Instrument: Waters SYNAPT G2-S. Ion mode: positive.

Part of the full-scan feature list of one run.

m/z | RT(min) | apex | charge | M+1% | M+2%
482.971 | 17.78 | 2.6e2 | - | - | -
563.979 | 17.78 | 2.0e2 | - | - | -
376.933 | 17.78 | 1.9e2 | - | - | -
199.180 | 17.78 | 1.7e2 | - | - | -
800.243 | 17.78 | 1.6e2 | - | - | -
386.993 | 17.78 | 1.5e2 | - | - | -
406.993 | 17.80 | 3.9e2 | - | - | -
422.963 | 17.80 | 3.6e2 | - | - | -
562.975 | 17.80 | 3.2e2 | - | - | -
460.945 | 17.80 | 1.8e2 | - | - | -
528.009 | 17.80 | 1.6e2 | - | - | -
506.979 | 17.80 | 1.6e2 | - | - | -
230.141 | 17.82 | 4.1e2 | - | - | -
612.180 | 17.82 | 3.2e2 | - | - | -
391.012 | 17.82 | 3.1e2 | - | - | -
129.139 | 17.82 | 3.0e2 | - | - | -
504.979 | 17.82 | 2.6e2 | - | - | -
264.975 | 17.82 | 1.9e2 | - | - | -
429.051 | 17.82 | 1.8e2 | - | - | -
422.932 | 17.82 | 1.7e2 | - | - | -
360.953 | 17.82 | 1.7e2 | - | - | -
283.059 | 17.82 | 1.6e2 | - | - | -
409.269 | 17.82 | 1.4e2 | - | - | -
378.951 | 17.82 | 1.2e2 | - | - | -
468.020 | 17.84 | 2.4e2 | - | - | -
201.009 | 17.84 | 1.8e2 | - | - | -
469.014 | 17.84 | 1.7e2 | - | - | -
422.937 | 17.84 | 1.5e2 | - | - | -
160.047 | 17.84 | 1.2e2 | - | - | -
140.988 | 17.85 | 2.7e2 | - | - | -
625.315 | 17.85 | 2.4e2 | - | - | -
421.968 | 17.85 | 2.3e2 | - | - | -
187.126 | 17.85 | 1.7e2 | - | - | -
482.956 | 17.85 | 1.6e2 | - | - | -
550.007 | 17.85 | 1.3e2 | - | - | -
300.022 | 17.87 | 3.3e2 | - | - | -
226.179 | 17.87 | 2.7e2 | - | - | -
325.019 | 17.87 | 2.3e2 | - | - | -
356.965 | 17.87 | 2.2e2 | - | - | -
469.024 | 17.87 | 2.2e2 | - | - | -
